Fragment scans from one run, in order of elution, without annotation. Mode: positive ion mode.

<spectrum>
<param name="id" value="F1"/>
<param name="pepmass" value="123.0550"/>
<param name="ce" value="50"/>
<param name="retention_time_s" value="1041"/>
<productMz>58.930 60.714 98.352 120.690 123.055</productMz>
<relInt>265 243 242 208 1000</relInt>
</spectrum>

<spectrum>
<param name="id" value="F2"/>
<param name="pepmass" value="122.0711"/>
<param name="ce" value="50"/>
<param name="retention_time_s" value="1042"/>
<productMz>56.049 57.033 104.071 122.071</productMz>
<relInt>1000 570 766 123</relInt>
</spectrum>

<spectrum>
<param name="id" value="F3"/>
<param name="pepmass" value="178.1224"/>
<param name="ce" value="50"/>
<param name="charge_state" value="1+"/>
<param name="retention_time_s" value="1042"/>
<productMz>69.920 128.160 150.066 178.123</productMz>
<relInt>646 751 1000 905</relInt>
</spectrum>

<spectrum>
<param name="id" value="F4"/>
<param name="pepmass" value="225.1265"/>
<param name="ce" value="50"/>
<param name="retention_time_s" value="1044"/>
<productMz>58.065 84.044 86.097 168.068 225.125</productMz>
<relInt>1000 856 835 650 570</relInt>
</spectrum>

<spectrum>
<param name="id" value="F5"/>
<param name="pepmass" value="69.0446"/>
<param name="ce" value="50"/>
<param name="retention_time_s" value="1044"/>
<productMz>59.932 69.045</productMz>
<relInt>118 1000</relInt>
</spectrum>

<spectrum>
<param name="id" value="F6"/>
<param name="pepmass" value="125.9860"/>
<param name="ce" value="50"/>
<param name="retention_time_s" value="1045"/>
<productMz>40.023 84.080</productMz>
<relInt>984 1000</relInt>
</spectrum>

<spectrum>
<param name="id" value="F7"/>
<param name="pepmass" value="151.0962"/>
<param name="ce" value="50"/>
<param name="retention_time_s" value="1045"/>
<productMz>50.935 106.096</productMz>
<relInt>836 1000</relInt>
</spectrum>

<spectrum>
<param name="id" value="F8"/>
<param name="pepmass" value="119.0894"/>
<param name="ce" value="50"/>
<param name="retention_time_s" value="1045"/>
<productMz>40.274 41.894 42.756 45.545 52.735 62.400 109.553</productMz>
<relInt>688 695 746 741 840 1000 929</relInt>
</spectrum>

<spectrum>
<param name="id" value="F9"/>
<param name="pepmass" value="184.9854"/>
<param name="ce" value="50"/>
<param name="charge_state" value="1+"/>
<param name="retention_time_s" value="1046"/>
<productMz>43.103 69.339 71.370 111.855 144.887 169.465</productMz>
<relInt>922 985 925 976 888 1000</relInt>
</spectrum>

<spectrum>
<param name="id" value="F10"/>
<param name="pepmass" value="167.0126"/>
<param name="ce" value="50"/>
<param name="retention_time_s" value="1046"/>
<productMz>60.009 90.885 104.058 115.091 121.084 139.123</productMz>
<relInt>424 479 519 509 1000 680</relInt>
</spectrum>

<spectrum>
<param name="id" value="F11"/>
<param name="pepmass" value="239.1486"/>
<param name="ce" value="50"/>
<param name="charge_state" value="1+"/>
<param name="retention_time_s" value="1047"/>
<productMz>75.004 85.196 85.719 94.716 190.628 228.426</productMz>
<relInt>398 325 336 372 351 1000</relInt>
</spectrum>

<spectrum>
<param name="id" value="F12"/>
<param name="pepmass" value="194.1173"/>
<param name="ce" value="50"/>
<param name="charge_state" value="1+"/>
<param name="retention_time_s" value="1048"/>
<productMz>58.065 107.049 135.044 194.117</productMz>
<relInt>537 422 1000 488</relInt>
</spectrum>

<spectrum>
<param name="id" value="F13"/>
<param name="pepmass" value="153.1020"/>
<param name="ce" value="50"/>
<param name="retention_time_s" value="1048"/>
<productMz>42.703 53.705 95.674</productMz>
<relInt>845 821 1000</relInt>
</spectrum>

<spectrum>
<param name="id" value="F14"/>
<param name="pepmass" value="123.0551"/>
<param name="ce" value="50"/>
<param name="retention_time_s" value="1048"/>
<productMz>40.732 50.595 53.375 55.130 80.050 123.055</productMz>
<relInt>245 309 273 268 288 1000</relInt>
</spectrum>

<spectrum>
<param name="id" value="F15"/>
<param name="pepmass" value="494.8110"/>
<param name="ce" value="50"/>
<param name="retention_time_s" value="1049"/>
<productMz>112.692 115.442 228.430</productMz>
<relInt>322 323 1000</relInt>
</spectrum>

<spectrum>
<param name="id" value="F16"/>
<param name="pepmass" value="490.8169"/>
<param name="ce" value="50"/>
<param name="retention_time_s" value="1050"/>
<productMz>191.243 199.988 222.934 223.993</productMz>
<relInt>872 1000 886 808</relInt>
</spectrum>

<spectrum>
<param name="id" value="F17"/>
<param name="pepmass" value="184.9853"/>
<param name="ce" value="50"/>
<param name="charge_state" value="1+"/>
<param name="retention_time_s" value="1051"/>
<productMz>44.406 51.062 55.201 72.323 77.411 92.608 94.848 109.761</productMz>
<relInt>863 948 906 911 948 920 870 1000</relInt>
</spectrum>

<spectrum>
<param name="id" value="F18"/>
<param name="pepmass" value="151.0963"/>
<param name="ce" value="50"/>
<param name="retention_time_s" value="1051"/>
<productMz>45.033 48.349 52.483 57.161 66.516 83.620 88.546 93.543 94.797 96.156</productMz>
<relInt>884 754 889 881 863 959 966 989 1000 966</relInt>
</spectrum>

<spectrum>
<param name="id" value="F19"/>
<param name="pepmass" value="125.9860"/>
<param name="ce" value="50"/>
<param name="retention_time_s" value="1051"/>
<productMz>84.856 84.960 105.772</productMz>
<relInt>719 1000 708</relInt>
</spectrum>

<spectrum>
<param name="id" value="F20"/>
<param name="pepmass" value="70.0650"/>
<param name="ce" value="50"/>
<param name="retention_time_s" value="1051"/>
<productMz>68.049 70.065</productMz>
<relInt>17 1000</relInt>
</spectrum>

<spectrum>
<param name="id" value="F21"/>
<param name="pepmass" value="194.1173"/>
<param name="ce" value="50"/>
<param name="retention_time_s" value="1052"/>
<productMz>43.827 64.447 70.911 96.789 102.693 135.044 180.557 194.117</productMz>
<relInt>278 273 305 256 243 1000 258 596</relInt>
</spectrum>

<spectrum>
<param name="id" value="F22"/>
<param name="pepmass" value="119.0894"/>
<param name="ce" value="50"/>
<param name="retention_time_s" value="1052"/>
<productMz>45.939 62.963 107.127 119.090</productMz>
<relInt>723 693 697 1000</relInt>
</spectrum>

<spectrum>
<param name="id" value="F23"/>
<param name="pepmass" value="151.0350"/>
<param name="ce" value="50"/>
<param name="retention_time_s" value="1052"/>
<productMz>46.142 47.763 53.736 78.388</productMz>
<relInt>869 840 959 1000</relInt>
</spectrum>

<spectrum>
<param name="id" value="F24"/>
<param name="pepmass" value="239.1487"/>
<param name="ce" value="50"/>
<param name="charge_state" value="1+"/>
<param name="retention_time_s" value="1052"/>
<productMz>66.572 226.577 228.417</productMz>
<relInt>170 173 1000</relInt>
</spectrum>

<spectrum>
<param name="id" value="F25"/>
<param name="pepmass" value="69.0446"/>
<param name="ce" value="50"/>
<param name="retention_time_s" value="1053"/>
<productMz>50.120 50.830 55.899 69.045</productMz>
<relInt>128 106 119 1000</relInt>
</spectrum>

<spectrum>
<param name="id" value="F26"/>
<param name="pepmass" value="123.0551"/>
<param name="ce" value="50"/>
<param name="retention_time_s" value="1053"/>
<productMz>68.457 80.050 93.734 95.666 123.055</productMz>
<relInt>230 360 246 250 1000</relInt>
</spectrum>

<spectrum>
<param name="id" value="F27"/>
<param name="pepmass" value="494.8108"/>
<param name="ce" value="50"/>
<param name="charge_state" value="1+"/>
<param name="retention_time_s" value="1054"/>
<productMz>54.739 60.018 61.489 63.384 76.275 92.124 105.289 178.750 203.741 228.408 228.439</productMz>
<relInt>204 209 268 232 245 208 239 231 216 1000 434</relInt>
</spectrum>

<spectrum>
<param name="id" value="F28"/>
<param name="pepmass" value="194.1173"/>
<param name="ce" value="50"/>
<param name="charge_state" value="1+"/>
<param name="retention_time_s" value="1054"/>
<productMz>45.034 60.327 83.047 91.737 93.473 95.188 147.686</productMz>
<relInt>1000 675 713 730 893 644 699</relInt>
</spectrum>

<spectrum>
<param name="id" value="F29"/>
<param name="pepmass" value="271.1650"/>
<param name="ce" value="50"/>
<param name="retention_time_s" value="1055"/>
<productMz>53.356 54.158 62.254 228.395 228.417 264.001 264.037</productMz>
<relInt>199 189 191 236 1000 188 219</relInt>
</spectrum>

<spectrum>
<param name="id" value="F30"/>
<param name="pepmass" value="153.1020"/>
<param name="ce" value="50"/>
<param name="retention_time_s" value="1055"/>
<productMz>50.036 108.577</productMz>
<relInt>876 1000</relInt>
</spectrum>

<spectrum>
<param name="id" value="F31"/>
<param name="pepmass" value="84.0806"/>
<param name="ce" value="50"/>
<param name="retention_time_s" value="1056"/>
<productMz>56.050 84.081</productMz>
<relInt>259 1000</relInt>
</spectrum>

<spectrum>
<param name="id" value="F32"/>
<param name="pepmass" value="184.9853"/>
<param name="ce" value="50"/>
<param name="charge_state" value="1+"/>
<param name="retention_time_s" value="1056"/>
<productMz>57.920 64.748 90.217 95.250 177.115</productMz>
<relInt>891 902 827 1000 944</relInt>
</spectrum>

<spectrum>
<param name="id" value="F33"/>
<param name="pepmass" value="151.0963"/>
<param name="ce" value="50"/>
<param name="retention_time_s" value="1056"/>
<productMz>48.061 63.770</productMz>
<relInt>1000 884</relInt>
</spectrum>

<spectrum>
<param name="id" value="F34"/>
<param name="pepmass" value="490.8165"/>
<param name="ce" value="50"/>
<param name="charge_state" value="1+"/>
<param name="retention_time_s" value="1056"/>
<productMz>59.610 63.525 87.685 171.613 228.427 277.485 363.098 436.567</productMz>
<relInt>184 170 162 198 1000 208 192 183</relInt>
</spectrum>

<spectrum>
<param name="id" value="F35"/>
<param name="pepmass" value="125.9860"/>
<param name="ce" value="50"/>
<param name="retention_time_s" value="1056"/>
<productMz>54.881 62.563 78.032 102.649</productMz>
<relInt>1000 805 953 833</relInt>
</spectrum>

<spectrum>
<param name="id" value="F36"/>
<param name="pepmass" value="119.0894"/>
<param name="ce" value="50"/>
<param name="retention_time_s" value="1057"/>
<productMz>40.542 47.889 49.467 51.953 62.358 63.161 82.055 91.742</productMz>
<relInt>875 875 932 804 853 798 875 1000</relInt>
</spectrum>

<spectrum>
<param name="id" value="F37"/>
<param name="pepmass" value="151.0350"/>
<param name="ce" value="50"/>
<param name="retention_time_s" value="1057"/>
<productMz>62.526 64.680</productMz>
<relInt>859 1000</relInt>
</spectrum>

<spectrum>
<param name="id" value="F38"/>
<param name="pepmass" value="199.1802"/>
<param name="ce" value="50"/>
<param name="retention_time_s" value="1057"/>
<productMz>57.387 67.511 74.096 74.872 89.274 94.843 97.501 123.051 145.369</productMz>
<relInt>582 586 1000 571 559 552 612 644 575</relInt>
</spectrum>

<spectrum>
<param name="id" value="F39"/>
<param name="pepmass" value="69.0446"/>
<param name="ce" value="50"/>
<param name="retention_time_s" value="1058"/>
<productMz>42.255 45.358 46.750 51.128 69.045</productMz>
<relInt>121 123 120 131 1000</relInt>
</spectrum>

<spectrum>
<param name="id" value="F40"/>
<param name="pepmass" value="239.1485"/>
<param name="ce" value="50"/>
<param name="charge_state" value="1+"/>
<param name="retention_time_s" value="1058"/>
<productMz>57.321 75.360 136.545 228.393 228.422</productMz>
<relInt>183 148 148 307 1000</relInt>
</spectrum>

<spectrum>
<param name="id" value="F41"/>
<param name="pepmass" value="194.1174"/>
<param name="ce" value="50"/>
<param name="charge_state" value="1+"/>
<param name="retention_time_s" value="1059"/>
<productMz>58.065 80.895 132.151 135.044 194.118</productMz>
<relInt>337 345 274 1000 407</relInt>
</spectrum>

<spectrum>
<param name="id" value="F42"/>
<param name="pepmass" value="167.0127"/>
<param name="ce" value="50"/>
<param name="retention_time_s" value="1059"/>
<productMz>46.054 57.543 121.084 122.721</productMz>
<relInt>335 302 1000 294</relInt>
</spectrum>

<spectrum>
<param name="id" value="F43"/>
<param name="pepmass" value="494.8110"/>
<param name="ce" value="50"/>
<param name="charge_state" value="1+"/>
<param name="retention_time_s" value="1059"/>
<productMz>67.072 102.013 153.141 255.818 299.356</productMz>
<relInt>806 842 1000 885 684</relInt>
</spectrum>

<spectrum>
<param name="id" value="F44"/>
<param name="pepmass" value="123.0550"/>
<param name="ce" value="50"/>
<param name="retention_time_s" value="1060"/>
<productMz>53.065 68.072 95.967 123.055</productMz>
<relInt>197 201 215 1000</relInt>
</spectrum>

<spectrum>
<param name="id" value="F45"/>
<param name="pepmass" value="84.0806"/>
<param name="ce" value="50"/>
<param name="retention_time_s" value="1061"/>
<productMz>56.049 84.081</productMz>
<relInt>207 1000</relInt>
</spectrum>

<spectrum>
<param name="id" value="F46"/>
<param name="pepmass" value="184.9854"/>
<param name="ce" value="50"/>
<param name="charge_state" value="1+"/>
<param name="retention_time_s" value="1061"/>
<productMz>63.483 65.633 79.942 91.910 126.415 141.115</productMz>
<relInt>952 1000 951 950 860 954</relInt>
</spectrum>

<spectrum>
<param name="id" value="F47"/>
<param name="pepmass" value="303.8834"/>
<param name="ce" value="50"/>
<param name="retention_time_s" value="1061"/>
<productMz>58.065 91.054 93.933 212.237</productMz>
<relInt>367 1000 28 240</relInt>
</spectrum>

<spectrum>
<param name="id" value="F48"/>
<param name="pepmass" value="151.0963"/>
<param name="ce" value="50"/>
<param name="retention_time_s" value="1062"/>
<productMz>42.480 59.914 61.537 77.823 79.030 86.231</productMz>
<relInt>841 854 881 1000 952 941</relInt>
</spectrum>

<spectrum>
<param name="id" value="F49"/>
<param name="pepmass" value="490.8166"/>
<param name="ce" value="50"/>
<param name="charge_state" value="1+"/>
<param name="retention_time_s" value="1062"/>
<productMz>80.886 98.162 107.806 154.468 166.084 228.409 268.449 299.802</productMz>
<relInt>184 218 176 255 194 1000 223 211</relInt>
</spectrum>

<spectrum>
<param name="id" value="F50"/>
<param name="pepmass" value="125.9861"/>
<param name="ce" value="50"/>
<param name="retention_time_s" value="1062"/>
<productMz>54.951 61.564 68.417 70.858 89.663</productMz>
<relInt>886 773 902 929 1000</relInt>
</spectrum>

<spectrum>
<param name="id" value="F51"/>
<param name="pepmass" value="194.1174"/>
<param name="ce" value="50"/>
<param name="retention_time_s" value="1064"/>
<productMz>58.065 119.117 135.044 194.117</productMz>
<relInt>511 271 1000 332</relInt>
</spectrum>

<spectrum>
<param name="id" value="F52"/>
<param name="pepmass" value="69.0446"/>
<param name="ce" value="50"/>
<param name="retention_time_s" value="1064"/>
<productMz>42.792 69.045</productMz>
<relInt>137 1000</relInt>
</spectrum>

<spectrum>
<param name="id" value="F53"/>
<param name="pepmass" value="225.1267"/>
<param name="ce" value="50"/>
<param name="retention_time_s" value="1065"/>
<productMz>56.050 58.065 84.045 86.097 161.090 175.004 201.100</productMz>
<relInt>319 694 1000 638 323 334 313</relInt>
</spectrum>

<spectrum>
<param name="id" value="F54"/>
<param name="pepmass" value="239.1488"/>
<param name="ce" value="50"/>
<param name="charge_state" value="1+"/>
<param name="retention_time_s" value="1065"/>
<productMz>61.519 75.461 78.385 80.546 84.890 154.584 228.419</productMz>
<relInt>471 525 552 467 463 509 1000</relInt>
</spectrum>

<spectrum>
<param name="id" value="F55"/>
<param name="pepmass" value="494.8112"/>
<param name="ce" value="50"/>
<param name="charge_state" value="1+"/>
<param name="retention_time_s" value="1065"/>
<productMz>92.823 160.694 228.400 228.433 297.623</productMz>
<relInt>231 281 1000 982 252</relInt>
</spectrum>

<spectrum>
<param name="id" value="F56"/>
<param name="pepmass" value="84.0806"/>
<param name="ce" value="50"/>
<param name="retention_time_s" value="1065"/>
<productMz>56.049 84.081</productMz>
<relInt>236 1000</relInt>
</spectrum>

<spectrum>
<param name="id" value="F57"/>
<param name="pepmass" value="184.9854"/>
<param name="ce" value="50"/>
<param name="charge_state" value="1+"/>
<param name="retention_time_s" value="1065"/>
<productMz>54.754 57.841 91.189 91.363 114.366 134.977 165.690</productMz>
<relInt>746 980 732 867 863 1000 788</relInt>
</spectrum>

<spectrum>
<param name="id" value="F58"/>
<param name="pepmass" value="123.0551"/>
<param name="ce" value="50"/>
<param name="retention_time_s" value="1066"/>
<productMz>51.813 123.056</productMz>
<relInt>239 1000</relInt>
</spectrum>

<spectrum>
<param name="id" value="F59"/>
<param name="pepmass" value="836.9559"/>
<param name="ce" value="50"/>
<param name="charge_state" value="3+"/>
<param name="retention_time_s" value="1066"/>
<productMz>228.429 266.703 620.026</productMz>
<relInt>1000 302 289</relInt>
</spectrum>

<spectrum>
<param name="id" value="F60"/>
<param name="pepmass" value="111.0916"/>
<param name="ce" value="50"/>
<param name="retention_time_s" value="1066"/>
<productMz>70.065 111.092</productMz>
<relInt>377 1000</relInt>
</spectrum>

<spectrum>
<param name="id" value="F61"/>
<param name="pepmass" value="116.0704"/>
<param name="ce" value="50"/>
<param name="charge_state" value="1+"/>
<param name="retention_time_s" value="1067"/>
<productMz>70.065 116.070</productMz>
<relInt>1000 224</relInt>
</spectrum>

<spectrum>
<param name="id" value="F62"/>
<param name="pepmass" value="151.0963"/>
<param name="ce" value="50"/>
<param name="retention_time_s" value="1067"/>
<productMz>50.607 55.552 71.123 87.437 95.263 106.755 107.763 129.754</productMz>
<relInt>978 1000 885 878 909 742 865 912</relInt>
</spectrum>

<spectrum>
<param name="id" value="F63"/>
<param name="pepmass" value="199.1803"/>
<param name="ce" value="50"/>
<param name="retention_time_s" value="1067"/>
<productMz>46.226 55.970 58.040 72.419 74.097 81.498</productMz>
<relInt>384 499 471 482 1000 405</relInt>
</spectrum>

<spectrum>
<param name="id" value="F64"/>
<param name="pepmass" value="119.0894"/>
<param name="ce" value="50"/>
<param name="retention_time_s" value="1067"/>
<productMz>54.961 65.965 95.007 110.857</productMz>
<relInt>1000 895 998 899</relInt>
</spectrum>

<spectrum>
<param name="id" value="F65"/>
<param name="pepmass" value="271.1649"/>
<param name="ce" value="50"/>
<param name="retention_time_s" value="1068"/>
<productMz>76.081 77.052 86.983 109.012 204.863</productMz>
<relInt>902 1000 927 877 912</relInt>
</spectrum>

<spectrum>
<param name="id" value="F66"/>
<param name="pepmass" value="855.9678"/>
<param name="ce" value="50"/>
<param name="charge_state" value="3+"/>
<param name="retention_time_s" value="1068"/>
<productMz>228.399 228.430 610.575 847.211 2239.766</productMz>
<relInt>426 1000 267 248 264</relInt>
</spectrum>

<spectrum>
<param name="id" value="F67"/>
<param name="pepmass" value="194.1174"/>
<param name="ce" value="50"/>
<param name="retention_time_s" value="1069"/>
<productMz>47.200 135.044 179.059</productMz>
<relInt>227 1000 239</relInt>
</spectrum>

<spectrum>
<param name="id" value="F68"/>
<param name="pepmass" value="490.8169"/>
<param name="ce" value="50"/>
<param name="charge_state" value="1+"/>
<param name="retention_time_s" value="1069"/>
<productMz>55.820 80.515 91.438 128.729 135.774 139.515 228.395 228.425 401.368</productMz>
<relInt>70 65 74 64 58 57 151 1000 72</relInt>
</spectrum>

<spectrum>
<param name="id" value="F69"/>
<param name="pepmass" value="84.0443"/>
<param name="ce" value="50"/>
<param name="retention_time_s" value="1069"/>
<productMz>56.049 84.044</productMz>
<relInt>736 1000</relInt>
</spectrum>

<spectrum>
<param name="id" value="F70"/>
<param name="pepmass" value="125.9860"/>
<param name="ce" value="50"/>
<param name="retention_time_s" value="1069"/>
<productMz>43.033 59.160</productMz>
<relInt>780 1000</relInt>
</spectrum>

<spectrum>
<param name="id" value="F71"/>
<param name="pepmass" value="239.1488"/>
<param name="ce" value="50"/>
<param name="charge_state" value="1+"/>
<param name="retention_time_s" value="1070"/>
<productMz>57.145 63.239 140.860 228.410</productMz>
<relInt>300 277 283 1000</relInt>
</spectrum>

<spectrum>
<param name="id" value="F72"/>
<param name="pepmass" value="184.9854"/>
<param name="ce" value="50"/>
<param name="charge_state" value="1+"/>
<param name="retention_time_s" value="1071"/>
<productMz>41.872 42.764 45.595 106.292</productMz>
<relInt>1000 829 920 839</relInt>
</spectrum>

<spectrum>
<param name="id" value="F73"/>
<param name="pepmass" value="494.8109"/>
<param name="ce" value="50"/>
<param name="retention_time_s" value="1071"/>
<productMz>54.470 73.643 107.778 157.939 228.423 265.021</productMz>
<relInt>398 456 502 404 1000 497</relInt>
</spectrum>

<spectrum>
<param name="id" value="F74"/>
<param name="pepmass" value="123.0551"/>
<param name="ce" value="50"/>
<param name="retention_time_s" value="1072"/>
<productMz>51.806 63.104 80.050 90.885 115.267 123.056</productMz>
<relInt>300 286 286 280 266 1000</relInt>
</spectrum>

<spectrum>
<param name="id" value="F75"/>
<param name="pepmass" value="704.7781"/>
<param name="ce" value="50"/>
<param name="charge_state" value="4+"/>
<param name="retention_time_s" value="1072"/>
<productMz>228.409 434.691 460.570 1155.502 1259.583 1789.581 1819.015 2196.586</productMz>
<relInt>1000 174 171 223 184 183 181 215</relInt>
</spectrum>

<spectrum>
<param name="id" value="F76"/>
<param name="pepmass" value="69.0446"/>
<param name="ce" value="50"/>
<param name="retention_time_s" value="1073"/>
<productMz>40.882 54.181 61.769 69.045</productMz>
<relInt>155 172 147 1000</relInt>
</spectrum>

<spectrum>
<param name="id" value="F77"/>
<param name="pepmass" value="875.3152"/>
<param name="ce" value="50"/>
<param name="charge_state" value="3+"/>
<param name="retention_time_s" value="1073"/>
<productMz>228.406 228.433 233.801 297.789 304.577 641.003 649.246 1291.008</productMz>
<relInt>966 1000 524 479 499 589 502 591</relInt>
</spectrum>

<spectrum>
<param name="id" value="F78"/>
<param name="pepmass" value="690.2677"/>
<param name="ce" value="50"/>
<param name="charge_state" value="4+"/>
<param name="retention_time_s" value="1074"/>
<productMz>228.417 231.070 261.734 288.242</productMz>
<relInt>1000 164 122 129</relInt>
</spectrum>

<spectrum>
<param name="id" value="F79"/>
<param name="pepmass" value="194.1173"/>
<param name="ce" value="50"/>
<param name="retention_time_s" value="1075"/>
<productMz>46.510 58.065 66.962 68.705 105.703 118.654 135.044</productMz>
<relInt>328 614 355 338 348 397 1000</relInt>
</spectrum>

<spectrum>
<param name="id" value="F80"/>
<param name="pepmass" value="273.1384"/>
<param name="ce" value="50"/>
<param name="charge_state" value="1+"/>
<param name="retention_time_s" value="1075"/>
<productMz>60.704 167.073 180.080 185.180 228.418</productMz>
<relInt>136 195 196 152 1000</relInt>
</spectrum>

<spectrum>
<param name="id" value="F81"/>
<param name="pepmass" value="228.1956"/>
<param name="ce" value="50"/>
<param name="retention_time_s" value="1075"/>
<productMz>58.841 99.055 225.360</productMz>
<relInt>846 1000 865</relInt>
</spectrum>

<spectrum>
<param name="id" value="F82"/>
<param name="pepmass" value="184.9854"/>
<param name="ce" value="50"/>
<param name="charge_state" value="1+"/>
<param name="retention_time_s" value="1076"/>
<productMz>44.840 57.524 70.525 86.097 101.073 123.527</productMz>
<relInt>769 950 867 886 1000 905</relInt>
</spectrum>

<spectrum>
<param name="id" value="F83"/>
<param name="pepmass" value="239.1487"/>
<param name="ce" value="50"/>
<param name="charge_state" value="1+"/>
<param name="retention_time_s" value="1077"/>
<productMz>52.404 52.847 58.973 59.768 68.401 70.757 71.334 228.427</productMz>
<relInt>920 838 831 896 822 892 960 1000</relInt>
</spectrum>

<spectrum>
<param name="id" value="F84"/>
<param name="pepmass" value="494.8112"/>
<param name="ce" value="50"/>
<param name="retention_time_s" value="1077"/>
<productMz>55.949 76.033 84.451 94.037 107.549 117.832 157.460 197.530 228.420 233.531</productMz>
<relInt>630 621 665 600 722 601 748 624 1000 823</relInt>
</spectrum>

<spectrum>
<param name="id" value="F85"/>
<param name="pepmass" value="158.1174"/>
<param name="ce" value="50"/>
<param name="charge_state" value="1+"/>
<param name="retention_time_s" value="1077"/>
<productMz>56.049 70.065 150.898 158.116</productMz>
<relInt>863 948 791 1000</relInt>
</spectrum>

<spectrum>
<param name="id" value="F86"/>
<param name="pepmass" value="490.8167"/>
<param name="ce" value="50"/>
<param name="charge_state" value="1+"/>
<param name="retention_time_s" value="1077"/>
<productMz>57.533 59.190 92.673 97.605 129.601 152.735 228.417 280.879 325.152 387.803</productMz>
<relInt>179 186 196 209 178 203 1000 205 179 202</relInt>
</spectrum>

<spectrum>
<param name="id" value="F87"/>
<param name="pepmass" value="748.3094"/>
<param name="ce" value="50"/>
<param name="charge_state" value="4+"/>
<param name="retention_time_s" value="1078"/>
<productMz>228.417 670.610</productMz>
<relInt>1000 149</relInt>
</spectrum>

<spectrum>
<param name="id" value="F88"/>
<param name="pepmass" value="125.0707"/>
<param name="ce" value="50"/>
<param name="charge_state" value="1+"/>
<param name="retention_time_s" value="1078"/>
<productMz>87.884 125.071</productMz>
<relInt>617 1000</relInt>
</spectrum>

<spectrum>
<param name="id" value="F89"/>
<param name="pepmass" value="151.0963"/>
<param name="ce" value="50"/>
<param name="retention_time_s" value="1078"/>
<productMz>42.053 54.670 80.935</productMz>
<relInt>962 991 1000</relInt>
</spectrum>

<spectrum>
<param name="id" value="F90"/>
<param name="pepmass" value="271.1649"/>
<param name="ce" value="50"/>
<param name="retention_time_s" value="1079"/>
<productMz>92.003 178.472 207.567 226.864 228.405 228.429</productMz>
<relInt>648 654 644 706 965 1000</relInt>
</spectrum>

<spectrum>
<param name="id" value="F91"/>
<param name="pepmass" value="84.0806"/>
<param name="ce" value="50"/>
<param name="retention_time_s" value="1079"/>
<productMz>56.050 84.081</productMz>
<relInt>277 1000</relInt>
</spectrum>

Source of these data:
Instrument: Thermo Orbitrap Exploris 240
Sample: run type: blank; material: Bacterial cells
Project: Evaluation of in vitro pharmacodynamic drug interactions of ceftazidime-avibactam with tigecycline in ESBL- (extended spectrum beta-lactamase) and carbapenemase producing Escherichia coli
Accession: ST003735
